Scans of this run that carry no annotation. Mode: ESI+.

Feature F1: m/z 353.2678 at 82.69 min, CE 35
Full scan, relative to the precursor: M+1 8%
163.120(74)
173.159(51)
179.086(46)
233.252(72)
243.267(281)
261.264(1000)
263.232(95)
279.071(52)
317.271(51)
335.278(957)

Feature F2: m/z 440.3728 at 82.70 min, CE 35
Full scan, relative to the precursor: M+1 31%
180.863(408)
191.140(349)
255.211(496)
261.230(585)
269.336(416)
283.192(506)
297.094(426)
381.423(1000)
409.392(208)
422.140(641)

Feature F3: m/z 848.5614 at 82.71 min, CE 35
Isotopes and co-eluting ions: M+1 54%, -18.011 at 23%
657.295(583)
727.715(114)
776.921(86)
781.159(110)
811.611(188)
828.417(185)
830.488(1000)
831.387(223)

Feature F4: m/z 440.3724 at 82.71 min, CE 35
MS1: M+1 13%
243.286(206)
261.299(331)
279.221(1000)
283.009(315)
297.151(338)
311.120(381)
325.249(209)
380.466(382)
381.318(423)
422.133(347)

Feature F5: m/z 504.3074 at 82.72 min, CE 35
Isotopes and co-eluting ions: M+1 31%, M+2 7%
364.360(1000)
450.329(25)
487.251(190)

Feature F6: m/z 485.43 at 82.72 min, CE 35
346.391(20)
398.734(140)
408.277(211)
409.286(23)
426.452(1000)
439.248(57)
440.296(56)
444.058(55)
444.880(25)
466.887(119)

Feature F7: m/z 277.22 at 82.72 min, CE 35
120.867(353)
135.096(689)
149.049(438)
171.198(261)
195.128(278)
221.170(412)
231.218(326)
235.182(422)
241.083(395)
259.223(1000)

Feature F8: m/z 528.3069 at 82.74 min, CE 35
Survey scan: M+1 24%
313.338(43)
314.355(27)
387.334(486)
388.425(432)
467.443(53)
468.338(30)
485.294(20)
510.272(1000)
511.251(702)

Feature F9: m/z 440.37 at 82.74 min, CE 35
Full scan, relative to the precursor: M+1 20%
191.044(211)
269.275(244)
279.279(1000)
283.122(353)
297.142(362)
325.340(224)
380.264(340)
381.366(666)
404.466(195)
423.132(185)

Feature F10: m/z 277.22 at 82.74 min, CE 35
135.045(652)
148.973(569)
159.077(265)
163.192(262)
171.169(185)
181.007(214)
207.094(213)
235.179(960)
241.198(716)
259.257(1000)

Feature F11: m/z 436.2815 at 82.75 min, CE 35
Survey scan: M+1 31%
264.326(40)
418.268(1000)

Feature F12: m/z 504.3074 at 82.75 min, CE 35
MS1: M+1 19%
363.259(134)
364.388(1000)
487.378(66)

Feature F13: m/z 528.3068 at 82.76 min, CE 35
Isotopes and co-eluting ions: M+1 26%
313.268(45)
387.358(591)
388.416(323)
467.343(51)
468.334(44)
485.262(24)
510.234(1000)
511.295(659)

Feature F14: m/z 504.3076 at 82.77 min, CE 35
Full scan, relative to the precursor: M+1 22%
363.298(342)
364.392(1000)
369.094(35)
394.829(26)
487.178(142)
488.548(22)

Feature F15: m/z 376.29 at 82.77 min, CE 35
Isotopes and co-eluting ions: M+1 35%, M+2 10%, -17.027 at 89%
159.039(39)
184.916(41)
197.210(80)
312.384(116)
340.258(86)
341.317(1000)
344.673(69)
357.435(122)
358.226(146)
359.186(446)

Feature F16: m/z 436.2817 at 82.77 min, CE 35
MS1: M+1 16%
282.325(300)
377.097(24)
418.299(1000)

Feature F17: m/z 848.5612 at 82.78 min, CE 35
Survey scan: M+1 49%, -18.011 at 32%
451.403(188)
496.444(1000)
553.018(437)
659.302(646)
685.487(341)
730.149(244)
731.576(387)
806.722(174)
830.485(638)
831.450(658)

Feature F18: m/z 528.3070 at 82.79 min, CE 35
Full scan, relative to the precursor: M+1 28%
313.192(24)
314.307(40)
357.320(24)
387.436(396)
388.430(521)
467.462(51)
468.532(52)
510.305(681)
511.322(1000)

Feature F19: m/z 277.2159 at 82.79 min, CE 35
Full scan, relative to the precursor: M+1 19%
135.035(596)
149.092(483)
163.159(314)
195.103(176)
199.091(157)
207.233(159)
221.141(339)
235.250(403)
241.249(515)
259.287(1000)

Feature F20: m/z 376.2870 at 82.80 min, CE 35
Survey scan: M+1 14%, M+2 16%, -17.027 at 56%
160.063(399)
240.882(473)
293.175(42)
313.209(134)
327.724(104)
340.798(1000)
349.146(130)
358.773(334)

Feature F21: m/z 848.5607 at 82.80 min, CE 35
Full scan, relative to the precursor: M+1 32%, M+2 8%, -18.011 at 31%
549.977(49)
712.448(269)
723.913(114)
749.277(130)
770.636(137)
787.916(597)
812.643(456)
813.465(90)
830.458(1000)
831.561(660)

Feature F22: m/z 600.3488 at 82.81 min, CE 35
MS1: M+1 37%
438.425(65)
467.312(30)
516.348(822)
546.306(119)
564.277(437)
568.971(22)
582.213(1000)
583.111(35)

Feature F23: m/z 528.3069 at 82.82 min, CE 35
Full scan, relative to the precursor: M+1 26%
342.124(35)
343.091(31)
373.301(47)
388.404(208)
389.303(346)
437.518(41)
469.376(80)
488.758(38)
511.130(420)
512.340(1000)

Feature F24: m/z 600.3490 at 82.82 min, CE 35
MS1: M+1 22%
310.355(31)
395.443(22)
408.424(25)
438.286(38)
516.464(897)
546.537(62)
564.175(569)
581.678(155)
582.311(1000)
583.208(34)

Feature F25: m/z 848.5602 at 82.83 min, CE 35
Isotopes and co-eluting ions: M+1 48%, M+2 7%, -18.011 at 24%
401.299(125)
489.942(110)
649.469(88)
685.023(318)
685.882(111)
808.600(157)
812.427(250)
813.050(292)
830.184(93)
831.437(1000)

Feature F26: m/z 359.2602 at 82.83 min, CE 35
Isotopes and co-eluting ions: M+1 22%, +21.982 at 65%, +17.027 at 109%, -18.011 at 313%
225.159(23)
233.007(29)
245.238(33)
247.205(37)
251.267(181)
264.946(46)
341.338(1000)
349.932(22)

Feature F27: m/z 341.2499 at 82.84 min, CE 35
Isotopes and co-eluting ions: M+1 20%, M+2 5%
247.228(20)
307.351(71)
325.175(1000)

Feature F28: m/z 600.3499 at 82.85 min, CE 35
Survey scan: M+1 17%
256.817(21)
408.207(23)
438.439(65)
516.351(1000)
533.184(23)
546.261(40)
564.259(438)
582.249(763)
583.215(40)

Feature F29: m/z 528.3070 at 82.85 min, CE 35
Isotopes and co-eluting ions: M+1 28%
309.351(26)
387.400(83)
388.304(227)
389.357(279)
468.523(47)
469.277(26)
505.388(37)
511.265(502)
512.338(1000)
521.383(41)

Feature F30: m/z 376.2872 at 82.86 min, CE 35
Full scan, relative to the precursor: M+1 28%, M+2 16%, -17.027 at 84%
111.029(71)
207.247(78)
245.094(76)
311.814(84)
314.065(166)
341.398(1000)
344.949(158)
347.348(263)
358.185(382)
358.991(480)

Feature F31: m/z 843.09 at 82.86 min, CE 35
420.746(91)
545.799(186)
648.924(529)
709.974(131)
800.260(625)
824.391(1000)

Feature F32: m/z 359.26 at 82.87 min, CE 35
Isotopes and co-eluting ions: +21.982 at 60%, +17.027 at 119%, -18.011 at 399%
151.000(26)
207.175(23)
251.199(267)
265.192(74)
267.167(50)
315.170(31)
323.394(157)
340.673(88)
341.331(1000)

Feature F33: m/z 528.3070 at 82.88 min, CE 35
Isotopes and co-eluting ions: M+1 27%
252.768(63)
276.931(28)
387.346(96)
388.474(225)
389.400(313)
469.401(123)
476.500(31)
494.496(50)
511.250(257)
512.344(1000)

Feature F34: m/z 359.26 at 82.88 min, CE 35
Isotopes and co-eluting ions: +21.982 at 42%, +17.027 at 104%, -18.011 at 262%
251.245(263)
265.269(71)
279.327(22)
283.181(20)
290.904(34)
323.234(33)
341.344(1000)
351.325(70)

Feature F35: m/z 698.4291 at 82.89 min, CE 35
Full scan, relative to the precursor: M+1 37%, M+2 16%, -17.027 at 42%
386.255(125)
433.242(580)
438.353(251)
498.883(1000)
503.173(406)
607.739(134)
617.402(301)
666.696(261)

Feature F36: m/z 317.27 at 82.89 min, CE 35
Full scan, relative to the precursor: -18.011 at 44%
162.815(87)
178.909(107)
225.067(147)
252.905(96)
261.194(168)
281.266(634)
282.212(314)
285.139(52)
289.246(293)
299.100(1000)

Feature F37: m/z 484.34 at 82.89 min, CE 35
212.931(285)
226.997(216)
371.377(430)
399.657(522)
419.797(361)
422.307(335)
435.316(317)
441.074(402)
466.236(458)
467.479(1000)

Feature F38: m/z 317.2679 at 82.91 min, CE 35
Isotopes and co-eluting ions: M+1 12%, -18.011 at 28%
159.176(86)
172.998(44)
186.186(25)
245.033(164)
264.290(79)
267.833(111)
281.097(46)
299.148(1000)
299.932(65)
308.185(69)

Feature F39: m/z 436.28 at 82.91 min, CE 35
362.442(22)
373.438(24)
418.406(1000)

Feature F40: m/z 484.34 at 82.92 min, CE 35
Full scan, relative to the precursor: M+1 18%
316.379(1000)
330.056(260)
371.106(298)
395.239(254)
417.070(833)
424.296(721)
446.288(472)
448.869(356)
453.364(469)
465.947(600)

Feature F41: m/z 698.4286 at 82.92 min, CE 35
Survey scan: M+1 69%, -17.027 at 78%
235.096(475)
265.156(655)
404.475(405)
409.466(227)
529.094(337)
566.328(680)
584.572(366)
680.766(1000)

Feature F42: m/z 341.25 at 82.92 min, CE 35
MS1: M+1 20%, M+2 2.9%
325.241(1000)

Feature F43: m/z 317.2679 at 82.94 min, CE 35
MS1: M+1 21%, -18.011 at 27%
140.069(157)
207.182(48)
223.277(47)
251.181(65)
263.309(55)
271.187(110)
276.092(122)
281.113(372)
289.247(159)
299.183(1000)

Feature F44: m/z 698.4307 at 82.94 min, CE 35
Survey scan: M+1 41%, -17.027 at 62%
240.128(178)
339.284(194)
357.338(171)
516.140(107)
518.291(1000)
554.176(301)
585.665(85)
597.931(390)
654.340(958)
679.596(713)

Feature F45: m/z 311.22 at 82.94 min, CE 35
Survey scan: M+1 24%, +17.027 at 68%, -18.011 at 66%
126.890(40)
173.043(48)
193.099(26)
194.949(48)
197.153(39)
241.117(68)
253.126(42)
267.203(33)
275.260(59)
293.156(1000)

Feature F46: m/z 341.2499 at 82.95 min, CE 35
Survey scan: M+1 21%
184.019(24)
294.288(24)
307.300(37)
323.286(31)
325.283(1000)

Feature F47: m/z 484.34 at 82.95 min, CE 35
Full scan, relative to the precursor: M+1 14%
216.184(717)
247.016(262)
269.187(330)
381.472(542)
399.285(270)
442.429(381)
449.230(565)
460.675(380)
466.345(1000)
467.483(408)

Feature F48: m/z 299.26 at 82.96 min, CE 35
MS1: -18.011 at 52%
199.185(22)
253.084(22)
263.284(46)
281.117(1000)

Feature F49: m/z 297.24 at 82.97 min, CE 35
149.026(23)
169.068(22)
183.082(34)
197.083(65)
221.164(37)
231.205(21)
237.130(32)
239.139(61)
261.280(38)
279.221(1000)

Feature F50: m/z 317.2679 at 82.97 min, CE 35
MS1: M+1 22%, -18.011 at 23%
136.863(159)
156.874(149)
165.078(166)
233.006(120)
265.141(130)
268.898(126)
274.830(397)
282.329(1000)
286.995(399)
299.956(543)

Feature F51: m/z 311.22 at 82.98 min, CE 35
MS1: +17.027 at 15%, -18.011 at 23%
197.110(26)
210.952(44)
237.190(33)
251.188(23)
253.194(28)
267.330(30)
269.159(20)
275.278(86)
293.228(1000)

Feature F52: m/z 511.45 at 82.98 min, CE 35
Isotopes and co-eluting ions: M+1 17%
158.032(86)
239.253(32)
266.300(49)
434.498(228)
452.426(1000)
467.357(44)
493.980(41)

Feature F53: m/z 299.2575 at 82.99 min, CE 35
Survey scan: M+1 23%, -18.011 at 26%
229.241(20)
263.232(81)
281.137(1000)
281.949(22)

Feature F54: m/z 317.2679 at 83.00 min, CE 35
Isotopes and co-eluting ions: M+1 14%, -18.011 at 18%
112.865(131)
173.157(106)
229.230(105)
251.045(141)
272.066(245)
274.877(281)
276.284(122)
277.128(74)
282.239(572)
300.078(1000)

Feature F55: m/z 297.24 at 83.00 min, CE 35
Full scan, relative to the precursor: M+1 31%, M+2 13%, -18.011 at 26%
168.920(25)
197.094(52)
211.140(24)
213.021(31)
225.048(33)
239.176(77)
251.042(26)
255.234(30)
260.886(29)
279.171(1000)

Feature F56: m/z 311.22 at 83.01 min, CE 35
183.105(21)
197.142(53)
225.191(34)
253.177(75)
267.282(66)
275.247(105)
283.290(25)
293.260(1000)

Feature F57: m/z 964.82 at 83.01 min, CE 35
256.910(219)
354.826(85)
523.931(179)
650.076(1000)

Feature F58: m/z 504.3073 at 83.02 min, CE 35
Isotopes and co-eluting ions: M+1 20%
363.318(1000)
486.273(75)

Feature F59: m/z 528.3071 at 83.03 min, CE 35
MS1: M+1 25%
313.308(39)
356.298(26)
387.412(733)
467.207(57)
485.430(38)
486.727(64)
510.329(1000)

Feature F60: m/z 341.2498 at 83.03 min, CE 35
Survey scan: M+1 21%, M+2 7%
135.001(22)
247.286(32)
323.263(1000)

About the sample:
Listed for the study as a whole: food metagenome, blank sample
Instrument: LTQ-FT (Thermo Fisher Scientific)
Sample: organism: food metagenome; food: Pork hum
Data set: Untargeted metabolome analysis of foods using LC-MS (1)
